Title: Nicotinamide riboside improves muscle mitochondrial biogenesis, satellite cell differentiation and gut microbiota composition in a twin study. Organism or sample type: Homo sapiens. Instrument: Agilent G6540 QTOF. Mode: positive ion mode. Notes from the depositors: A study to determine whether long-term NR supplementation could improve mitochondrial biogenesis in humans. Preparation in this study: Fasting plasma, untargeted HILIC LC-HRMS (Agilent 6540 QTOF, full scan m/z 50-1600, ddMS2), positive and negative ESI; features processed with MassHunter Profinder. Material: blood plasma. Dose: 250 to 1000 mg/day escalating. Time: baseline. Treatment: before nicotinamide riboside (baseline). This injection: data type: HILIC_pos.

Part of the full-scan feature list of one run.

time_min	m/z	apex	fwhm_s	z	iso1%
0.45	228.196	7.5e4	3	1	15
0.45	244.191	3.4e4	2	1	15
0.45	551.426	1.9e4	2	-	-
0.45	714.369	1.7e4	2	1	35
0.45	742.400	1.5e4	2	1	44
0.45	561.486	1.3e4	2	-	-
0.45	208.170	1.3e4	3	-	-
0.45	694.329	7.2e3	2	-	-
0.45	366.373	6.1e3	2	-	-
0.45	728.385	5.8e3	2	-	-
0.45	530.311	4.7e3	3	-	-
0.45	399.252	4.3e3	3	-	-
0.45	368.316	3.5e3	3	-	-
0.45	718.402	3.4e3	2	-	-
0.45	1000.787	3.2e3	2	-	-
0.45	256.226	2.9e3	5	-	-
0.46	568.297	2.7e6	2	1	27
0.46	585.271	9.4e5	2	1	37
0.46	640.318	1.4e5	2	1	32
0.46	577.483	9.8e4	2	1	37
0.46	584.263	8.7e4	3	-	-
0.46	816.423	7.8e4	2	1	39
0.46	392.192	7.5e4	2	1	19
0.46	299.139	6.2e4	2	1	18
0.46	281.248	5.4e4	2	1	19
0.46	575.467	5.0e4	2	1	33
0.46	622.308	4.8e4	3	1	29
0.46	595.494	4.6e4	2	1	36
0.46	177.055	4.5e4	2	1	10
0.46	223.097	4.0e4	2	1	14
0.46	299.258	2.8e4	2	1	18
0.46	579.497	2.7e4	2	1	40
0.46	279.232	2.6e4	2	1	25
0.46	593.478	2.0e4	2	1	36
0.46	336.325	2.0e4	2	1	24
0.46	312.159	1.9e4	2	1	23
0.46	595.307	1.6e4	2	-	-
0.46	436.219	1.4e4	2	-	-
0.46	149.023	1.4e4	2	-	-
0.46	557.455	1.3e4	2	1	25
0.46	297.243	1.2e4	3	1	25
0.46	589.224	1.2e4	2	-	-
0.46	380.337	1.1e4	3	1	31
0.46	591.462	1.1e4	2	-	-
0.46	619.493	1.1e4	2	-	-
0.46	464.213	9.9e3	2	-	-
0.46	581.240	9.7e3	2	-	-
0.46	617.476	9.1e3	2	1	37
0.46	524.271	9.1e3	2	1	31
0.46	352.321	8.9e3	2	-	-
0.46	641.545	8.4e3	3	1	40
0.46	583.254	7.7e3	2	-	-
0.46	386.218	7.3e3	2	-	-
0.46	574.455	7.2e3	2	-	-
0.46	284.128	6.7e3	2	-	-
0.46	430.245	6.6e3	3	-	-
0.46	888.443	6.5e3	2	-	-
0.46	354.336	6.5e3	2	-	-
0.46	99.044	6.2e3	2	-	-
0.46	551.271	5.9e3	2	-	-
0.46	635.467	5.6e3	2	-	-
0.46	405.371	5.5e3	2	-	-
0.46	633.451	5.3e3	2	1	36
0.46	589.446	4.9e3	2	-	-
0.46	549.449	4.8e3	4	-	-
0.46	712.338	4.8e3	2	-	-
0.46	519.405	4.7e3	2	1	49
0.46	277.216	4.5e3	2	-	-
0.46	592.473	3.9e3	2	-	-
0.46	315.253	3.9e3	2	-	-
0.46	283.108	3.9e3	2	-	-
0.46	401.268	3.6e3	2	-	-
0.46	342.191	3.1e3	2	-	-
0.46	621.513	3.1e3	3	-	-
0.46	555.440	2.9e3	2	-	-
0.46	397.237	2.9e3	2	-	-
0.46	547.433	2.8e3	2	-	-
0.46	363.311	2.8e3	4	-	-
0.46	870.434	2.7e3	2	-	-
0.46	574.331	2.7e3	3	-	-
0.46	453.397	2.6e3	4	-	-
0.46	607.254	2.6e3	4	-	-
0.46	503.409	2.3e3	3	-	-
0.46	497.421	2.3e3	3	-	-
0.46	214.181	2.3e3	6	-	-
0.47	286.144	1.2e5	2	1	20
0.47	320.171	1.1e5	2	1	15
0.47	198.185	8.6e4	2	1	14
0.47	424.363	1.6e4	2	1	26
0.47	521.419	1.4e4	2	1	30
0.47	468.389	1.4e4	3	-	-
0.47	295.227	9.0e3	3	1	23
0.47	469.390	8.4e3	2	-	-
0.47	639.530	7.2e3	2	-	-
0.47	556.297	6.9e3	2	1	32
0.47	163.075	6.2e3	3	-	-
0.47	326.305	6.1e3	2	-	-
0.47	698.360	5.9e3	2	1	38
0.47	540.446	5.5e3	3	-	-
0.47	249.206	5.4e3	2	-	-
0.47	496.275	5.3e3	2	-	-
0.47	315.196	5.2e3	3	-	-
0.47	523.434	4.6e3	3	1	39
0.47	313.237	4.4e3	2	-	-
0.47	540.302	4.3e3	2	-	-
0.47	303.144	3.7e3	2	-	-
0.47	452.248	3.5e3	2	-	-
0.47	539.429	3.5e3	2	-	-
0.47	637.510	3.3e3	2	-	-
0.47	584.471	3.1e3	4	-	-
0.47	600.318	2.5e3	2	-	-
0.47	206.191	2.4e3	4	-	-
0.48	415.212	1.8e4	2	-	-
0.48	432.238	1.1e4	2	-	-
0.48	512.416	1.1e4	2	-	-
0.48	183.078	1.1e4	3	-	-
0.48	556.443	8.6e3	2	-	-
0.48	239.128	7.9e3	3	-	-
0.48	233.175	7.9e3	2	-	-
0.48	158.154	5.5e3	9	-	-
0.48	302.138	5.4e3	3	-	-
0.48	600.468	4.5e3	3	1	48
0.48	672.379	4.4e3	2	-	-
0.48	636.359	3.9e3	3	-	-
0.48	417.337	2.9e3	4	-	-
0.48	201.055	2.7e3	3	-	-
0.49	207.160	2.0e5	2	1	9
0.49	387.194	6.3e4	2	1	21
0.49	224.186	3.4e4	2	1	19
0.49	131.106	2.3e4	2	-	-
0.49	73.064	1.6e4	2	-	-
0.49	200.165	1.4e4	2	-	-
0.49	431.315	1.3e4	2	1	31
0.49	431.232	1.2e4	2	-	-
0.49	212.020	8.0e3	2	-	-
0.49	315.134	7.6e3	4	-	-
0.49	804.460	6.0e3	2	-	-
0.49	109.101	5.1e3	2	-	-
0.49	117.092	3.4e3	2	-	-
0.49	127.111	3.3e3	2	-	-
0.49	437.373	2.8e3	4	-	-
0.49	311.222	2.6e3	4	-	-
0.49	644.497	2.3e3	4	-	-
0.50	182.058	2.0e4	2	-	-
0.50	165.031	1.2e4	2	-	-
0.50	338.182	9.8e3	2	-	-
0.50	406.208	4.5e3	2	-	-
0.51	514.286	8.1e4	2	1	25
0.51	249.134	3.6e4	2	-	-
0.51	655.317	1.4e4	2	1	39
0.51	762.413	6.5e3	2	-	-
0.51	436.254	4.2e3	2	-	-
0.51	470.260	3.6e3	2	-	-
0.51	536.270	2.9e3	2	-	-
0.51	512.271	2.8e3	7	-	-
0.52	266.160	3.8e4	2	1	14
0.52	251.186	7.5e3	2	-	-
0.52	547.220	7.2e3	4	-	-
0.52	136.112	5.9e3	13	1	18
0.53	153.128	4.4e3	2	-	-
0.53	452.214	3.5e3	2	-	-
0.53	111.117	3.4e3	4	-	-
0.53	306.065	3.0e3	2	-	-
0.53	301.119	2.9e3	6	-	-
0.53	284.331	2.5e3	2	-	-
0.53	183.149	2.3e3	2	-	-
0.54	211.145	8.6e3	3	-	-
0.54	396.223	5.3e3	2	-	-
0.54	240.145	5.1e3	2	-	-
0.54	318.134	4.8e3	2	1	28
0.54	212.147	2.4e3	6	-	-
0.54	796.397	2.4e3	4	1	50
0.55	195.088	1.7e5	2	1	9
0.55	363.217	1.6e4	3	1	29
0.55	257.223	6.4e3	2	-	-
0.55	193.144	5.6e3	2	-	-
0.55	289.119	5.2e3	2	-	-
0.56	198.053	3.3e4	2	-	-
0.56	181.026	2.1e4	2	-	-
0.56	197.129	1.1e4	2	-	-
0.56	225.064	6.9e3	2	-	-
0.56	370.209	5.5e3	2	-	-
0.57	593.334	2.3e4	2	1	40
0.58	271.207	2.0e4	2	-	-
0.58	442.162	4.3e3	2	-	-
0.59	114.092	2.5e6	2	1	6
0.59	227.177	2.7e5	2	-	-
0.59	79.054	5.4e3	2	-	-
0.59	69.070	5.1e3	2	-	-
0.59	96.081	4.9e3	2	-	-
0.59	273.222	3.6e3	2	-	-
0.59	776.538	3.2e3	3	1	58
0.59	255.211	2.7e3	4	-	-
0.60	583.256	2.4e4	2	-	-
0.60	220.147	5.1e3	2	-	-
0.60	210.222	4.4e3	3	-	-
0.60	155.118	3.0e3	3	-	-
0.60	331.130	2.5e3	3	-	-
0.61	333.145	1.2e4	4	1	24
0.61	349.140	6.1e3	2	-	-
0.62	284.171	1.1e4	2	-	-
0.62	267.145	8.4e3	2	-	-
0.63	177.103	3.3e5	2	1	11
0.63	460.276	1.5e4	2	-	-
0.63	700.571	2.5e3	2	-	-
0.64	584.263	3.2e4	3	-	-
0.64	585.270	3.0e4	3	1	34
0.64	665.246	2.3e4	3	1	35
0.64	144.102	1.6e4	2	-	-
0.64	166.159	7.6e3	2	-	-
0.64	144.175	6.6e3	2	-	-
0.64	228.196	3.5e3	2	-	-
0.64	184.206	3.5e3	2	-	-
0.64	538.485	3.4e3	2	-	-
0.65	100.076	2.0e5	2	1	5
0.65	199.145	3.2e4	2	-	-
0.65	228.233	6.8e3	3	1	16
0.65	876.684	5.5e3	2	1	51
0.65	874.668	3.9e3	2	1	59
0.65	169.097	3.8e3	3	-	-
0.65	878.698	3.7e3	2	-	-
0.65	872.652	3.3e3	2	-	-
0.66	818.607	1.3e5	2	1	50
0.66	791.579	4.5e4	2	-	-
0.66	854.571	2.6e4	2	1	51
0.66	816.592	2.5e4	2	-	-
0.66	856.584	2.1e4	2	1	51
0.66	858.600	1.3e4	2	1	47
0.66	848.650	1.1e4	2	1	49
0.66	850.667	1.0e4	2	1	46
0.66	846.636	8.9e3	2	-	-
0.66	860.615	8.2e3	2	-	-
0.66	862.633	7.9e3	2	1	51
0.66	844.621	3.4e3	2	-	-
0.67	834.604	5.5e5	2	1	53
0.67	794.608	5.4e5	2	1	50
0.67	766.578	3.8e5	2	1	49
0.67	768.593	3.5e5	2	1	41
0.67	832.588	2.4e5	2	1	48
0.67	792.593	2.4e5	2	1	47
0.67	830.572	7.6e4	2	1	47
0.67	130.159	4.7e4	2	-	-
0.67	1576.171	2.2e4	2	1	76
0.67	765.564	1.9e4	2	-	-
0.67	828.556	7.1e3	2	-	-
0.68	782.573	3.0e6	2	1	47
0.68	806.574	2.1e6	2	1	49
0.68	808.588	1.4e6	2	1	33
0.68	810.604	1.2e6	2	1	46
0.68	1590.153	1.3e5	2	1	75
0.68	742.577	7.3e4	2	1	41
0.68	804.557	5.9e4	2	1	53
0.68	181.073	3.0e4	4	1	9
0.68	1550.156	1.7e4	2	1	76
0.69	784.586	2.0e6	2	1	43
0.69	786.602	1.4e6	3	1	43
0.69	781.561	2.4e5	2	-	-
0.69	1566.150	1.6e5	2	1	75
0.69	1564.137	1.1e5	2	1	89
0.69	426.359	2.1e4	3	1	25
0.69	1556.162	7.2e3	3	1	47
0.69	779.545	5.9e3	2	-	-
0.69	428.375	5.3e3	2	-	-
0.69	1524.138	4.8e3	2	1	89
0.69	740.560	2.9e3	2	-	-
0.69	716.557	2.6e3	4	1	43
0.70	758.571	6.4e6	2	1	46
0.70	760.585	2.3e6	2	1	37
0.70	1516.136	3.4e5	2	1	91
0.70	756.556	3.4e5	2	1	43
0.70	1540.135	1.7e5	2	1	88
0.70	1514.117	3.7e4	2	1	91
0.70	1538.119	3.5e4	2	1	93
0.70	184.074	2.8e4	3	1	8
0.70	400.343	2.0e4	2	1	26
0.70	1503.134	6.2e3	2	1	140
0.70	1513.107	5.4e3	2	-	-
0.70	125.000	5.0e3	3	-	-
0.70	1533.147	3.7e3	5	-	-
0.70	1523.163	3.6e3	2	-	-
0.70	1500.130	2.8e3	2	1	99
0.70	425.348	2.4e3	2	-	-
0.71	732.555	2.7e5	2	1	42
0.71	730.539	9.2e4	2	1	41
0.71	706.539	4.8e4	2	1	36
0.71	185.129	3.2e4	2	1	9
0.71	195.123	2.8e4	3	1	9
0.71	1490.116	2.8e4	2	1	79
0.71	704.524	1.4e4	2	1	41
0.71	398.327	9.7e3	2	1	23
0.71	1488.101	9.1e3	2	1	91
0.71	720.556	8.0e3	2	1	47
0.71	1464.098	6.1e3	2	1	71
0.71	396.312	4.2e3	2	-	-
0.71	212.149	4.2e3	4	-	-
0.72	370.296	1.0e5	2	1	21
0.72	750.544	2.3e4	2	1	50
0.72	372.311	2.1e4	2	1	20
0.72	1342.834	1.3e4	2	1	78
0.72	752.557	1.1e4	4	1	44
0.72	678.507	9.5e3	2	1	49
0.72	749.533	8.5e3	2	-	-
0.72	392.280	8.4e3	2	1	29
0.72	151.097	7.3e3	4	-	-
0.72	122.096	7.2e3	13	1	13
0.72	358.295	6.5e3	2	-	-
0.72	394.296	6.1e3	2	-	-
0.72	776.566	6.1e3	3	-	-
0.72	1508.106	4.9e3	2	1	79
0.72	316.212	3.4e3	2	-	-
0.72	168.124	2.7e3	3	-	-
0.73	585.271	5.1e4	2	1	35
0.73	368.280	4.4e4	2	1	24
0.73	184.170	1.9e4	2	1	13
0.73	724.528	1.7e4	2	1	42
0.73	722.512	4.8e3	2	1	41
0.73	1368.846	3.6e3	2	1	68
0.73	1366.833	3.0e3	2	-	-
0.73	800.590	2.8e3	2	-	-
0.73	100.075	2.7e3	5	-	-
0.73	1482.088	2.4e3	2	1	82
0.74	344.280	8.5e4	3	1	18
0.74	356.280	1.8e4	3	1	25
0.74	114.091	1.1e4	8	1	10
0.74	726.540	6.7e3	2	1	42
0.74	136.112	4.0e3	15	-	-
0.74	796.528	3.9e3	6	-	-
0.74	142.159	2.4e3	2	-	-
0.75	774.575	1.1e4	3	1	50
0.75	366.264	1.1e4	3	1	27
0.75	765.529	4.8e3	2	-	-
0.75	700.526	2.8e3	2	1	40
0.75	177.103	2.7e3	9	-	-
0.76	342.264	9.5e4	2	1	20
0.76	138.128	6.0e3	2	-	-
0.76	740.524	5.3e3	2	1	47
0.77	193.097	2.2e4	2	1	13
0.77	330.264	7.0e3	4	1	22
0.77	663.454	3.1e3	20	1	51
0.78	438.379	4.9e3	155	-	-
0.79	340.249	9.5e3	4	1	22
0.79	716.528	2.3e3	2	1	47
0.81	328.249	4.0e4	4	1	20
0.81	116.071	5.8e3	2	-	-
0.81	228.196	3.1e3	19	-	-
0.82	316.249	2.0e5	4	1	18
0.82	153.066	9.8e4	4	1	8
0.83	140.143	1.3e4	4	1	9
0.83	338.342	1.2e4	34	1	26
0.83	146.081	5.8e3	2	-	-
0.83	86.060	2.7e3	2	-	-
0.83	764.527	2.3e3	4	-	-
0.84	136.039	7.6e3	2	-	-
0.84	338.233	4.1e3	4	1	25
0.86	314.233	8.3e4	4	1	19
0.86	174.149	5.4e4	3	1	10
0.86	284.171	1.8e4	2	-	-
0.86	267.144	9.1e3	2	1	18
0.86	183.113	2.8e3	3	-	-
0.87	190.144	5.2e3	3	-	-
0.87	198.128	3.2e3	37	-	-
0.87	570.457	2.9e3	155	-	-
0.87	408.368	2.4e3	45	-	-
0.88	144.982	8.8e3	19	-	-
0.88	124.112	3.7e3	3	-	-
0.88	158.154	3.0e3	18	-	-
0.89	184.170	7.2e4	3	1	12
0.89	442.353	4.8e3	4	1	24
0.89	526.431	3.5e3	37	-	-
0.89	601.266	2.4e3	6	1	50
0.90	312.217	2.0e4	3	1	22
0.90	96.044	5.6e3	2	-	-
0.90	160.097	3.4e3	4	-	-
0.91	156.138	5.3e3	4	-	-
0.92	811.669	4.7e4	5	1	49
0.92	813.682	1.9e4	5	1	40
0.92	809.652	9.5e3	5	1	48
0.92	922.010	7.9e3	20	-	-
0.92	799.667	5.2e3	6	1	56
0.92	300.212	5.1e3	4	1	23
0.92	807.634	3.1e3	5	-	-
0.92	797.651	2.9e3	5	1	59
0.93	785.653	2.5e4	5	1	52
0.93	416.338	3.6e3	4	1	42
0.94	288.218	1.2e5	3	1	16
0.94	783.635	7.9e3	5	-	-
0.94	414.322	3.8e3	4	1	36
0.95	310.202	5.4e4	4	1	19
0.95	757.622	1.5e4	6	-	-
0.95	276.198	4.0e3	5	1	24
0.95	190.144	3.5e3	3	-	-
0.96	150.058	1.1e4	2	1	11
0.96	394.353	4.1e3	44	-	-
0.96	86.060	3.9e3	3	-	-
0.96	125.107	2.6e3	27	-	-
0.96	755.606	2.5e3	5	1	49
0.96	468.389	2.5e3	50	-	-
0.97	412.306	3.6e3	4	1	31
0.97	116.107	3.6e3	3	-	-
0.97	202.180	3.0e3	3	-	-
